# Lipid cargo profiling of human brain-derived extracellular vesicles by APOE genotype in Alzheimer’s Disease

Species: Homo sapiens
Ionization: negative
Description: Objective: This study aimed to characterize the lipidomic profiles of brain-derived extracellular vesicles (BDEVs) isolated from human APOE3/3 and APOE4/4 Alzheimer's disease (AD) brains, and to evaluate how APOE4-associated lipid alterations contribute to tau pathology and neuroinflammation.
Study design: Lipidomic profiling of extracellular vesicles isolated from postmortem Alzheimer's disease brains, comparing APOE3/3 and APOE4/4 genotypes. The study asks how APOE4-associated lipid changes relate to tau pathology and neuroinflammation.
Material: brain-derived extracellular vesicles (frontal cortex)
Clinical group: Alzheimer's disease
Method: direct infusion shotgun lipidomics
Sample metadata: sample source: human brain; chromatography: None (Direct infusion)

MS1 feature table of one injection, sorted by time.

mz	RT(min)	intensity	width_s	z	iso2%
603.329	0.79	5.0e4	9	-	-
601.461	0.79	4.7e4	4	-	-
858.550	0.79	4.5e4	6	-	-
934.540	0.80	1.3e5	16	-	-
835.627	0.80	1.3e5	13	-	-
794.568	0.80	1.1e5	17	-	-
772.536	0.80	7.6e4	13	-	-
870.515	0.80	7.5e4	12	-	-
845.537	0.80	6.0e4	6	-	-
872.529	0.81	7.3e4	5	-	-
871.571	0.81	6.5e4	6	-	-
647.466	0.81	4.9e4	4	-	-
706.439	0.82	6.3e4	10	-	-
571.497	0.82	6.1e4	8	-	-
992.924	0.82	5.3e4	8	-	-
910.940	0.82	5.3e4	3	-	-
867.596	0.83	1.1e5	65	-	-
745.523	0.83	7.5e4	11	-	-
673.344	0.83	6.6e4	5	-	-
827.522	0.83	6.4e4	13	-	-
930.535	0.83	5.8e4	5	-	-
788.507	0.83	5.8e4	6	-	-
822.530	0.86	1.4e5	16	-	-
781.538	0.86	9.9e4	17	-	-
804.515	0.86	8.3e4	5	-	-
602.530	0.86	7.6e4	7	-	-
779.544	0.86	7.0e4	16	-	-
835.647	0.86	6.7e4	18	-	-
819.535	0.86	6.2e4	4	-	-
652.393	0.87	1.3e5	17	-	-
798.564	0.87	1.2e5	8	-	-
742.498	0.87	1.2e5	15	-	-
697.411	0.87	1.1e5	17	-	-
711.479	0.87	1.1e5	9	-	-
842.627	0.87	9.3e4	15	-	-
632.492	0.87	8.5e4	13	-	-
585.328	0.87	7.8e4	22	-	-
727.474	0.87	7.0e4	16	-	-
660.554	0.87	6.7e4	3	-	-
788.583	0.87	6.3e4	6	-	-
851.640	0.87	4.8e4	5	-	-
822.634	0.88	1.3e5	16	-	-
743.488	0.88	1.2e5	17	1	-
669.348	0.88	8.9e4	18	-	-
769.572	0.88	8.5e4	17	-	-
746.509	0.88	6.2e4	7	-	-
559.337	0.88	6.1e4	7	-	-
609.950	0.88	6.1e4	7	-	-
561.356	0.88	5.9e4	5	-	-
877.674	0.89	1.3e5	11	-	-
700.501	0.89	1.3e5	17	-	-
873.679	0.89	1.2e5	11	-	-
826.490	0.89	1.0e5	17	-	-
854.521	0.89	9.8e4	17	-	-
871.518	0.89	9.6e4	17	-	-
832.645	0.89	8.7e4	15	-	-
856.498	0.89	8.4e4	17	-	-
726.481	0.89	7.5e4	6	-	-
599.321	0.89	7.0e4	5	-	-
659.539	0.89	6.9e4	13	-	-
677.492	0.89	6.8e4	12	-	-
628.526	0.89	6.8e4	4	-	-
914.540	0.89	6.4e4	6	-	-
699.479	0.89	6.3e4	6	-	-
625.321	0.90	1.4e5	17	-	-
723.517	0.90	9.7e4	25	1	-
830.550	0.90	7.9e4	15	-	-
915.525	0.90	6.0e4	3	-	-
828.539	0.90	5.9e4	14	-	-
863.640	0.91	1.1e5	16	-	-
760.551	0.91	8.4e4	17	-	-
729.564	0.91	8.0e4	34	-	-
752.559	0.91	7.5e4	6	-	-
836.619	0.91	6.6e4	8	-	-
818.628	0.91	5.7e4	7	-	-
653.385	0.91	1.4e5	17	-	-
775.533	0.91	1.1e5	17	-	-
915.545	0.91	8.6e4	8	-	-
642.560	0.91	8.2e4	22	-	-
773.554	0.91	7.4e4	19	-	-
826.560	0.91	7.1e4	12	-	-
867.522	0.91	6.5e4	5	-	-
753.505	0.91	5.9e4	9	-	-
602.176	0.91	5.8e4	6	-	-
739.005	0.92	1.4e5	17	1	-
723.498	0.92	1.3e5	17	-	-
586.315	0.92	1.3e5	11	-	-
752.534	0.92	9.8e4	10	-	-
834.564	0.92	8.7e4	15	-	-
922.657	0.92	8.7e4	15	-	-
573.329	0.92	8.3e4	15	-	-
594.380	0.92	7.9e4	4	-	-
754.517	0.92	6.9e4	6	-	-
914.504	0.92	6.3e4	8	-	-
690.363	0.92	5.1e4	3	-	-
806.533	0.93	9.6e4	29	-	-
631.334	0.93	8.1e4	7	-	-
930.636	0.93	7.5e4	17	-	-
763.526	0.93	7.3e4	15	-	-
851.527	0.93	6.7e4	5	-	-
921.851	0.93	6.0e4	14	-	-
774.965	0.93	5.9e4	6	-	-
591.403	0.93	5.6e4	8	-	-
808.527	0.94	1.4e5	14	-	-
819.553	0.94	1.0e5	20	-	-
682.574	0.94	9.8e4	13	-	-
875.678	0.94	9.5e4	13	-	-
850.636	0.94	9.4e4	15	-	-
742.333	0.94	7.5e4	26	-	-
889.581	0.94	6.5e4	7	-	-
765.553	0.94	6.0e4	9	-	-
871.571	0.94	5.6e4	7	-	-
918.668	0.95	1.3e5	15	-	-
851.659	0.95	1.1e5	7	-	-
894.625	0.95	1.1e5	17	-	-
631.508	0.95	1.0e5	16	-	-
911.566	0.95	9.8e4	11	-	-
892.534	0.95	9.5e4	20	-	-
714.302	0.95	9.2e4	16	-	-
614.529	0.95	8.6e4	11	-	-
583.291	0.95	8.5e4	9	-	-
868.535	0.95	7.9e4	19	-	-
731.451	0.95	7.5e4	17	-	-
556.305	0.95	6.8e4	20	-	-
823.628	0.95	6.8e4	12	-	-
706.440	0.95	6.5e4	7	-	-
870.551	0.96	8.4e4	9	-	-
877.509	0.96	8.1e4	16	-	-
736.989	0.96	7.8e4	17	-	-
779.521	0.96	6.8e4	3	-	-
898.544	0.96	6.5e4	4	-	-
847.553	0.98	1.1e5	17	-	-
866.520	0.98	9.9e4	23	-	-
784.471	0.98	9.6e4	16	-	-
872.528	0.98	8.1e4	7	-	-
860.538	0.98	8.0e4	11	-	-
804.516	0.98	7.9e4	9	-	-
943.805	0.98	7.8e4	12	-	-
642.357	0.98	7.0e4	22	-	-
561.356	0.98	6.4e4	10	-	-
585.329	0.98	6.3e4	5	-	-
788.583	0.98	5.9e4	4	-	-
737.997	0.98	1.4e5	14	-	-
782.533	0.98	1.3e5	9	-	-
703.521	0.98	1.1e5	4	-	-
630.207	0.98	1.0e5	17	-	-
784.511	0.98	1.0e5	16	-	-
694.475	0.98	1.0e5	9	-	-
861.662	0.98	1.0e5	17	-	-
853.579	0.98	9.7e4	10	-	-
960.937	0.98	8.7e4	22	-	-
850.559	0.98	8.6e4	17	-	-
916.522	0.98	8.5e4	5	-	-
865.503	0.98	8.4e4	15	-	-
935.670	0.98	8.3e4	20	-	-
796.600	0.98	8.0e4	21	-	-
833.554	0.98	7.8e4	22	-	-
628.526	0.98	7.2e4	4	-	-
627.338	0.98	7.1e4	6	-	-
634.336	0.98	7.1e4	6	-	-
810.946	0.98	7.0e4	9	-	-
711.626	0.98	6.9e4	5	-	-
854.555	0.98	6.6e4	13	-	-
650.368	0.98	6.5e4	7	-	-
630.551	0.98	6.2e4	7	-	-
648.391	0.98	5.8e4	5	-	-
793.559	0.98	5.5e4	4	-	-
599.321	0.99	7.7e4	4	-	-
772.522	0.99	7.6e4	5	-	-
769.519	0.99	7.5e4	11	-	-
787.570	0.99	6.8e4	3	-	-
795.572	0.99	6.2e4	5	-	-
831.524	0.99	5.6e4	5	-	-
799.532	0.99	5.2e4	4	-	-
737.511	0.99	5.0e4	4	-	-
728.525	1.01	7.9e4	13	-	-
559.953	1.01	6.3e4	4	-	-
827.521	1.01	6.2e4	6	-	-
639.298	1.01	6.0e4	3	-	-
659.947	1.01	6.0e4	6	-	-
942.928	1.02	5.8e4	3	-	-
661.547	1.05	3.2e4	6	-	-
763.526	1.05	7.3e4	3	-	-
559.337	1.06	3.6e4	7	-	-
882.513	1.07	1.3e5	6	-	-
751.529	1.07	1.2e5	5	-	-
796.515	1.07	1.0e5	5	-	-
752.558	1.07	9.9e4	3	-	-
918.544	1.07	9.3e4	5	-	-
950.534	1.07	8.9e4	50	-	-
899.531	1.07	8.6e4	5	-	-
870.552	1.07	7.6e4	4	-	-
671.466	1.07	7.4e4	6	-	-
826.560	1.07	7.1e4	9	-	-
594.341	1.07	7.0e4	6	-	-
594.379	1.07	6.5e4	5	-	-
889.580	1.07	6.2e4	5	-	-
765.527	1.07	5.9e4	15	-	-
867.521	1.07	5.9e4	6	-	-
647.466	1.07	5.8e4	4	-	-
799.586	1.07	5.8e4	4	-	-
820.546	1.07	5.7e4	6	-	-
795.572	1.07	5.6e4	3	-	-
672.588	1.07	5.4e4	7	-	-
560.329	1.07	5.3e4	5	-	-
744.520	1.08	1.2e5	4	-	-
818.582	1.08	1.0e5	5	-	-
828.503	1.08	9.4e4	3	-	-
659.539	1.08	8.5e4	5	-	-
592.363	1.08	8.1e4	6	-	-
770.954	1.08	7.4e4	5	-	-
870.516	1.08	7.0e4	3	-	-
729.564	1.08	6.7e4	5	-	-
660.554	1.08	6.4e4	9	-	-
681.523	1.08	6.3e4	4	-	-
756.519	1.08	6.1e4	7	-	-
711.626	1.08	6.0e4	4	-	-
677.492	1.08	5.8e4	7	-	-
853.509	1.09	6.0e4	9	-	-
728.012	1.10	1.3e5	7	-	-
772.551	1.10	1.3e5	4	-	-
916.522	1.10	8.2e4	24	-	-
845.611	1.10	7.1e4	6	-	-
726.482	1.11	1.2e5	5	-	-
853.579	1.11	1.2e5	4	-	-
798.531	1.11	8.5e4	7	-	-
872.842	1.11	6.6e4	7	-	-
584.518	1.11	6.5e4	12	-	-
576.485	1.12	3.4e4	5	-	-
914.640	1.15	1.3e5	7	-	-
858.624	1.15	8.4e4	3	-	-
919.675	1.15	7.4e4	5	-	-
669.459	1.15	6.9e4	9	-	-
812.509	1.16	1.3e5	3	-	-
652.393	1.16	1.3e5	5	-	-
807.503	1.16	9.4e4	6	-	-
810.565	1.16	9.3e4	2	-	-
643.334	1.16	9.1e4	5	-	-
881.521	1.16	7.2e4	5	-	-
638.303	1.16	5.5e4	3	-	-
627.339	1.16	5.1e4	4	-	-
842.934	1.16	4.5e4	3	-	-
739.510	1.19	1.2e5	5	-	-
602.529	1.19	6.4e4	6	-	-
915.545	1.19	6.1e4	7	-	-
794.950	1.19	5.5e4	10	-	-
881.501	1.19	5.5e4	6	-	-
814.525	1.19	1.2e5	5	-	-
914.585	1.19	1.1e5	5	-	-
711.479	1.19	1.1e5	3	-	-
892.646	1.19	1.1e5	5	-	-
697.610	1.19	7.6e4	6	-	-
915.643	1.19	7.2e4	11	-	-
847.663	1.19	6.8e4	16	-	-
828.537	1.19	6.0e4	4	-	-
741.472	1.19	5.4e4	9	-	-
788.583	1.19	5.2e4	5	-	-
576.485	1.19	4.6e4	4	-	-
778.539	1.20	1.0e5	9	-	-
803.525	1.20	9.8e4	3	-	-
867.596	1.20	8.7e4	5	-	-
757.503	1.20	7.7e4	7	-	-
872.529	1.20	7.6e4	6	-	-
833.553	1.20	7.5e4	16	1	-
845.631	1.20	6.7e4	4	-	-
914.505	1.20	6.3e4	5	-	-
573.329	1.20	6.2e4	10	-	-
854.555	1.20	5.7e4	3	-	-
785.464	1.20	5.5e4	6	-	-
850.560	1.21	7.2e4	13	-	-
892.534	1.21	6.0e4	7	-	-
706.439	1.21	5.8e4	7	-	-
672.589	1.24	4.8e4	8	-	-
823.532	1.24	4.1e4	3	-	-
736.989	1.25	8.3e4	8	-	-
856.498	1.25	6.9e4	12	-	-
571.497	1.25	4.9e4	7	-	-
657.560	1.25	4.8e4	4	-	-
559.953	1.25	4.2e4	4	-	-
724.529	1.26	5.2e4	5	-	-
902.547	1.27	1.0e5	7	-	-
815.528	1.27	6.4e4	10	-	-
669.579	1.27	5.5e4	9	-	-
621.305	1.27	5.3e4	4	-	-
560.330	1.27	4.8e4	4	-	-
844.948	1.27	4.7e4	6	-	-
965.561	1.30	8.6e4	6	-	-
935.670	1.30	7.6e4	13	-	-
877.509	1.30	6.8e4	11	-	-
592.362	1.30	6.6e4	10	-	-
914.541	1.30	6.0e4	9	-	-
882.513	1.32	1.3e5	13	-	-
751.529	1.32	1.2e5	4	-	-
625.321	1.32	1.0e5	7	-	-
870.515	1.32	5.9e4	8	-	-
868.536	1.32	5.2e4	4	-	-
792.556	1.32	1.3e5	4	1	-
880.498	1.32	1.3e5	7	1	-
586.315	1.32	1.2e5	3	-	-
877.628	1.32	1.2e5	4	-	-
898.509	1.32	1.2e5	5	-	-
780.518	1.32	1.2e5	4	-	-
636.352	1.32	1.1e5	4	-	-
847.553	1.32	8.9e4	4	-	-
865.575	1.32	8.4e4	4	-	-
603.329	1.32	8.3e4	3	-	-
902.606	1.32	7.5e4	5	-	-
870.551	1.32	7.0e4	5	-	-
854.521	1.32	6.9e4	7	-	-
669.459	1.32	6.5e4	4	-	-
892.534	1.32	6.5e4	13	-	-
847.663	1.32	6.1e4	5	-	-
584.518	1.32	6.0e4	14	-	-
582.298	1.32	5.9e4	4	-	-
818.629	1.32	5.7e4	6	-	-
756.518	1.32	5.6e4	9	-	-
756.554	1.32	4.8e4	4	-	-
889.673	1.33	1.3e5	3	-	-
862.610	1.33	1.2e5	4	-	-
918.668	1.33	1.2e5	6	-	-
822.634	1.33	1.1e5	3	-	-
721.503	1.33	1.0e5	3	-	-
752.501	1.33	9.9e4	7	-	-
752.559	1.33	9.7e4	3	-	-
900.624	1.33	8.4e4	4	-	-
832.645	1.33	8.2e4	3	-	-
660.554	1.33	7.4e4	9	-	-
827.522	1.33	7.4e4	6	-	-
585.328	1.33	7.1e4	4	-	-
754.517	1.33	7.0e4	3	-	-
860.675	1.33	6.8e4	5	-	-
810.566	1.33	6.8e4	3	-	-
858.624	1.33	6.1e4	7	-	-
642.357	1.33	5.9e4	5	-	-
828.537	1.33	5.7e4	4	-	-
603.532	1.33	5.6e4	4	-	-
760.551	1.33	4.2e4	7	-	-
853.509	1.39	5.5e4	5	-	-
650.368	1.39	5.5e4	3	-	-
851.528	1.39	5.2e4	3	-	-
806.548	1.39	1.4e5	3	1	-
845.568	1.39	1.4e5	3	-	-
949.530	1.39	1.4e5	3	1	-
556.317	1.39	1.3e5	3	-	-
696.418	1.39	1.3e5	2	-	-
898.510	1.39	1.3e5	3	-	-
917.542	1.39	1.3e5	3	-	-
832.551	1.39	1.3e5	3	-	-
721.503	1.39	1.3e5	3	-	-
619.416	1.39	1.3e5	3	-	-
880.498	1.39	1.2e5	4	-	-
609.358	1.39	1.2e5	4	-	-
723.498	1.39	1.2e5	3	-	-
778.538	1.39	1.2e5	3	-	-
708.437	1.39	1.2e5	3	-	-
911.566	1.39	1.2e5	3	-	-
901.546	1.39	1.2e5	3	1	-
934.665	1.39	1.2e5	3	-	-
701.532	1.39	1.2e5	3	-	-
830.520	1.39	1.2e5	2	-	-
769.504	1.39	1.1e5	3	-	-
651.476	1.39	1.1e5	3	-	-
659.520	1.39	1.1e5	3	-	-
713.997	1.39	1.1e5	3	2	-
853.579	1.39	1.1e5	3	-	-
814.525	1.39	1.1e5	9	-	-
877.673	1.39	1.1e5	3	-	-
740.538	1.39	1.1e5	3	-	-
780.517	1.39	1.1e5	3	-	-
798.564	1.39	1.0e5	5	-	-
795.519	1.39	1.0e5	2	-	-
714.302	1.39	1.0e5	3	-	-
744.519	1.39	1.0e5	6	-	-
900.526	1.39	1.0e5	9	-	-
818.531	1.39	9.2e4	3	-	-
844.535	1.39	9.2e4	3	-	-
736.487	1.39	9.2e4	4	-	-
860.537	1.39	9.1e4	20	-	-
741.438	1.39	8.8e4	8	-	-
609.305	1.39	8.5e4	3	-	-
965.561	1.39	8.5e4	8	-	-
653.331	1.39	8.4e4	4	-	-
780.569	1.39	8.3e4	3	-	-
781.537	1.39	8.3e4	4	-	-
871.518	1.39	8.3e4	3	-	-
631.334	1.39	8.1e4	8	-	-
656.337	1.39	8.0e4	3	-	-
840.535	1.39	7.9e4	7	-	-
877.508	1.39	7.8e4	3	-	-
875.677	1.39	7.7e4	9	-	-
808.511	1.39	7.7e4	10	-	-
784.512	1.39	7.6e4	8	-	-
594.342	1.39	7.4e4	8	-	-
757.502	1.39	7.4e4	4	-	-
823.565	1.39	7.3e4	8	-	-
830.551	1.39	7.3e4	4	-	-
785.463	1.39	6.8e4	10	-	-
740.482	1.39	6.2e4	4	2	-
765.527	1.39	6.2e4	2	-	-
835.647	1.39	6.0e4	16	-	-
